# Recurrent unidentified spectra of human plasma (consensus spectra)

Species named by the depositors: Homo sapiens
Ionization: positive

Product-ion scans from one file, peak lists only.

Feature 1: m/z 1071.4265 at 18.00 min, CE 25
strong (>30%): 110.071 120.081 244.093 345.104 373.135 427.146 444.173 474.147 528.193 556.188 573.215 603.189 702.257
medium (5-30%): 72.081 166.086 169.097 185.056 231.061 330.129 334.139 399.149 430.156 446.152 456.136 457.119 510.183 538.177 545.221 555.204 568.151 585.177 586.163 657.236 660.212 685.231 759.279

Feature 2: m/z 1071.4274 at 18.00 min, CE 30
strong (>30%): 72.081 110.072 120.081 166.086 169.097 185.056 226.082 231.061 244.093 345.104 373.135 427.146 474.147
medium (5-30%): 70.029 70.065 87.055 102.055 138.092 177.102 216.098 230.077 241.082 259.092 298.103 313.155 327.094 330.130 342.093 355.125 359.120 399.150 430.157 439.109 456.137 457.120 528.194

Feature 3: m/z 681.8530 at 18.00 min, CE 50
strong (>30%): 70.064
medium (5-30%): 72.080 86.095 110.070 127.086 155.081 263.138 310.139
weak (<5%): 71.068 209.103 213.086 254.149 350.145

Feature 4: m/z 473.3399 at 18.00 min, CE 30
strong (>30%): 473.340
medium (5-30%): 100.112 209.165 210.149 351.742 400.803 464.334 464.836
weak (<5%): 83.085 117.138 128.070 211.152 227.176 228.159 245.186 267.168 279.205 287.718 293.185 302.190 337.212 342.245 342.736 343.238 351.250 352.244 360.256 401.305 409.316 409.817 415.273 455.328 455.832 465.338

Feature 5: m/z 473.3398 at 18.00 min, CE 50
strong (>30%): 100.112
medium (5-30%): 55.054 83.086 111.044 128.071 182.154 209.165 210.149 348.262 365.289
weak (<5%): 82.065 100.076 101.115 110.060 117.139 140.070 183.157 211.152 227.176 322.009 337.212 408.322 436.317 457.316

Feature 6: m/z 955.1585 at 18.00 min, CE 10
strong (>30%): 955.158 955.492

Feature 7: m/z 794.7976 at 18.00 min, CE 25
strong (>30%): 70.065 263.139
medium (5-30%): 72.080 110.071 264.142 421.701 527.740 577.274
weak (<5%): 213.087 310.139 422.202 528.242 577.776 794.799

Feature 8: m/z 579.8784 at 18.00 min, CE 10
strong (>30%): 577.306 577.449 577.592 577.735 577.878 579.878
medium (5-30%): 578.020 578.164

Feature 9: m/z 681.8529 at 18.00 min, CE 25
strong (>30%): 70.064 155.081 254.149 263.138 539.588 539.922
medium (5-30%): 72.080 86.095 110.070 127.086 226.154 264.142 310.139 339.238 367.233 413.232 421.700 464.214 488.230 488.564 498.285 498.786 527.741 528.242 540.256 540.830 541.331 554.827 555.328 577.275 577.776 681.853
weak (<5%): 455.777 469.774 484.288 540.590

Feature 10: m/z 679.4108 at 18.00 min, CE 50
strong (>30%): 86.097 89.060
medium (5-30%): 70.065 84.045 84.081 87.044 102.055 110.071 133.086 215.139
weak (<5%): 59.049 73.065 74.060 107.070 120.081 129.102 143.118 184.073 243.134

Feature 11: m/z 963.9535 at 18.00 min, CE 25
strong (>30%): 186.076 204.087 850.412 850.666 850.916 851.167 891.178 891.430 891.679
medium (5-30%): 91.039 110.071 126.055 138.055 144.065 168.065 178.225 187.107 274.092 292.103 352.162 366.140 769.715 797.143 799.643 799.897 800.147 800.394 800.648 839.658 845.911 846.164 851.417 851.669 856.912 890.928 891.933

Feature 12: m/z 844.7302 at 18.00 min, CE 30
strong (>30%): 189.087 217.082
medium (5-30%): 60.044 86.096 102.055 120.081 126.055 129.102 154.050 171.076 173.092 173.128 201.087 201.123 218.085 230.150 270.109 274.104 288.119 316.114 319.198
weak (<5%): 84.044 144.065 155.082 183.076 190.090 199.071 207.113 235.108 245.077 254.150 256.092 369.177 385.136 417.162 420.245

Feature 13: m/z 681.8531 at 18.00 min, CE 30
strong (>30%): 70.064 155.081 263.138
medium (5-30%): 72.080 86.095 110.070 127.086 254.149 264.142 310.139 464.213 498.285
weak (<5%): 71.067 156.084 213.086 226.154 339.238 367.160 367.233 400.197 413.232 418.208 421.700 455.776 488.229 488.564 498.786 527.741 540.829

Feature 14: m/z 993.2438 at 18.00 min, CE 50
strong (>30%): 70.062 110.068
medium (5-30%): 72.077 83.057 86.093 93.041 111.071 112.084 115.083 155.078 213.084 263.136 283.137 310.137 311.132
weak (<5%): 71.065 84.041 101.067 120.077 127.083 136.072 181.105 183.073 195.073 209.100 212.100 225.095 235.116 262.128 350.143 352.122 364.175 382.166

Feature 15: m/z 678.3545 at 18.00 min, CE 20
strong (>30%): 678.354
medium (5-30%): 199.108 227.103 324.666
weak (<5%): 244.227 338.331 453.486 526.917 553.075 554.504 625.123 662.925 670.156 675.549 675.556

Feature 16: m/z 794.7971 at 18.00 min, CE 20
strong (>30%): 577.274 794.798
medium (5-30%): 263.137 527.740 528.241 577.775 578.276
weak (<5%): 70.062 72.078 80.945 110.068 264.140 421.699 422.201 578.779 737.970 765.786 782.195 782.597 785.799 791.393 791.797 791.993 792.195 792.396

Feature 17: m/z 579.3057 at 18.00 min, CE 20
strong (>30%): 147.077 187.144 215.139 275.135 397.245
medium (5-30%): 86.097 101.071 102.055 103.075 130.050 201.087 240.098 257.124 258.108 284.161 302.171 340.187 369.250 386.167 387.260 398.247 404.177 415.255 469.230 517.261
weak (<5%): 147.102 173.092 276.139 285.164

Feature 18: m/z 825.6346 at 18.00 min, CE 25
strong (>30%): 825.635
medium (5-30%): 86.093 173.089 201.084 785.206 785.407 785.610 785.813 786.013 786.216 822.034 822.231 822.431 822.630 822.831 823.030
weak (<5%): 129.098 242.146 314.169 471.250 504.786 505.288 612.837 613.339 645.997 646.333 646.667 681.368 681.869 701.719 726.127 726.376 730.394 730.728 786.419 811.625

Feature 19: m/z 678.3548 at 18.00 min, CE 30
strong (>30%): 199.108 227.103
medium (5-30%): 70.065 84.081 86.096 110.071 128.071 129.102 200.111 228.106 242.150 246.156 324.666 340.187 389.187
weak (<5%): 84.044 101.071 102.055 110.060 131.118 183.150 184.073 201.087 225.123 240.134 241.155 258.108 267.109 325.168 391.861 587.287 630.804

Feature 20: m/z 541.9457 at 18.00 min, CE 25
strong (>30%): 187.108
medium (5-30%): 72.081 74.060 120.066 188.111 215.103
weak (<5%): 86.097 88.040 127.087 142.086 169.097 228.098 246.109

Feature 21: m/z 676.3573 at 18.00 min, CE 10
strong (>30%): 676.357
weak (<5%): 219.065 664.846 666.681 669.017 673.520 673.688 673.857

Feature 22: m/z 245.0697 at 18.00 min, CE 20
strong (>30%): 227.059 245.070
medium (5-30%): 176.972 221.931
weak (<5%): 114.971 144.992 158.995 162.007 175.148 180.960 194.982 198.185 203.904 204.889 204.967 209.048 222.899 222.992 228.062 240.910

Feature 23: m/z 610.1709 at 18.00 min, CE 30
strong (>30%): 70.065 110.071 263.139
medium (5-30%): 72.081 86.096 87.055 88.039 186.124 213.087 264.142 310.139
weak (<5%): 71.068 101.071 111.074 115.086 127.086 155.081 219.124 225.098 237.134 247.119 273.135 312.155 317.125 333.167 334.151 351.177 372.167 400.198 421.701 527.741

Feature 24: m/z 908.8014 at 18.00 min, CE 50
strong (>30%): 70.063 110.069
medium (5-30%): 72.079 86.094 127.085 155.080 213.085 254.148 263.138 310.138
weak (<5%): 71.066 83.058 115.085 120.079 162.101 195.075 209.102 226.153 235.117 253.092 262.128 350.145 352.124 364.176 421.182

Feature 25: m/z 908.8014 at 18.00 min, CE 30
strong (>30%): 70.063 110.069 155.079 263.137
medium (5-30%): 72.079 86.094 127.085 254.148 264.141 310.138 382.186 400.197 418.207 464.213 498.284
weak (<5%): 71.066 226.153 235.117 252.132 273.133 301.128 339.238 367.233 372.165 381.212 409.207 421.700 446.203 465.216 498.786 527.740 540.829 554.826 631.863 731.840 732.342

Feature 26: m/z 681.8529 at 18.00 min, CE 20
strong (>30%): 70.064 263.138 539.588 539.922 554.827 681.853
medium (5-30%): 72.079 86.095 110.070 155.080 254.149 264.142 339.238 367.233 464.213 469.774 488.229 488.564 498.284 498.786 527.741 540.256 540.590 540.830 541.331 555.329 577.276 577.776
weak (<5%): 127.085 226.154 413.232 421.700 470.275 555.830 578.277 677.600

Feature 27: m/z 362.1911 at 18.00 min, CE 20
strong (>30%): 362.191
weak (<5%): 159.117 339.220

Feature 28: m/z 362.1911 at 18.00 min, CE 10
strong (>30%): 362.191
weak (<5%): 159.117 339.220 352.704

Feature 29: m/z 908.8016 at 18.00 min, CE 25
strong (>30%): 70.063 263.137
medium (5-30%): 86.094 110.069 155.079 254.148 264.141 400.197 464.213 498.284 498.785 527.740 528.241 540.829 554.826 555.328 577.274 577.775 603.353 631.863 632.365 677.812 731.840 732.342 808.877 809.379 809.880 908.801
weak (<5%): 310.138 339.237 367.232 418.207 541.330 563.283 678.313 732.843

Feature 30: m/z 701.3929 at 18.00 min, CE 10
strong (>30%): 701.393

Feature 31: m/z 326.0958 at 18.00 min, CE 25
strong (>30%): 283.053 326.096
medium (5-30%): 89.060 133.086 235.087 250.134 278.129 284.057 298.101
weak (<5%): 207.092 220.906 221.107 243.059 279.132 298.936

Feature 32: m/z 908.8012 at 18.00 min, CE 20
strong (>30%): 263.137 908.801
medium (5-30%): 70.062 254.148 264.140 400.196 498.284 527.739 528.240 554.826 555.327 577.273 577.775 631.863 632.364 731.840 732.342 808.878 809.379 809.880
weak (<5%): 155.079 367.232 421.699 464.212 540.829 578.276 603.352 603.854 677.812 680.390 732.843 821.424 821.757 822.092 835.964 836.465

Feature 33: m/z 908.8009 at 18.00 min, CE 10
strong (>30%): 908.800 909.134

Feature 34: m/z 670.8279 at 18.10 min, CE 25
strong (>30%): 86.096 473.716
medium (5-30%): 143.117 156.076 171.076 367.233 368.156 388.682 389.183 395.228 467.225 474.218 480.209 579.276
weak (<5%): 70.064 86.059 87.099 225.123 254.149 368.237 409.208 434.203 462.198 474.719

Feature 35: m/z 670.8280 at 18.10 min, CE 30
strong (>30%): 86.096 388.682
medium (5-30%): 70.064 86.059 110.070 143.117 156.076 171.076 225.122 367.233 368.156 389.184 434.203 467.225 473.716 474.218 480.208
weak (<5%): 87.099 127.086 143.081 155.080 254.149 268.129 271.103 310.139 350.145 369.159 395.228 409.208 462.198 579.277

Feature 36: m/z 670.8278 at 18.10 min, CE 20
strong (>30%): 86.096 367.233 473.716 474.218
medium (5-30%): 368.156 368.236 388.682 395.228 474.719
weak (<5%): 143.117 156.076 171.076 389.183 396.231 409.208 467.224 480.208 565.297 579.276

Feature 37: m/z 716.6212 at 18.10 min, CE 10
strong (>30%): 716.621
medium (5-30%): 150.058 279.101
weak (<5%): 104.053 261.090 679.358 679.608 679.860 712.369

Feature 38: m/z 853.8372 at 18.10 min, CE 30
strong (>30%): 70.065 110.071 263.139
medium (5-30%): 72.080 186.123 264.142 333.167 351.177
weak (<5%): 71.068 86.096 111.074 127.086 141.102 169.097 209.103 213.086 214.118 225.098 235.118 273.134 301.129 310.139 322.151 350.145 372.167 382.187 400.197 421.700 443.204 464.214 527.741

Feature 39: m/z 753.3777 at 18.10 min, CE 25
strong (>30%): 147.075 339.201 357.212
medium (5-30%): 70.063 130.048 183.148 211.143 213.086 228.169 260.159 284.123 298.175 340.205 358.215 443.140 454.229 458.260 514.177 654.381 655.385
weak (<5%): 84.042 86.095 101.069 230.112 280.164 302.134 312.190 410.238 459.263 508.312 515.179 636.370

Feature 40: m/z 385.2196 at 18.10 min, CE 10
strong (>30%): 385.220
medium (5-30%): 385.346
weak (<5%): 384.335
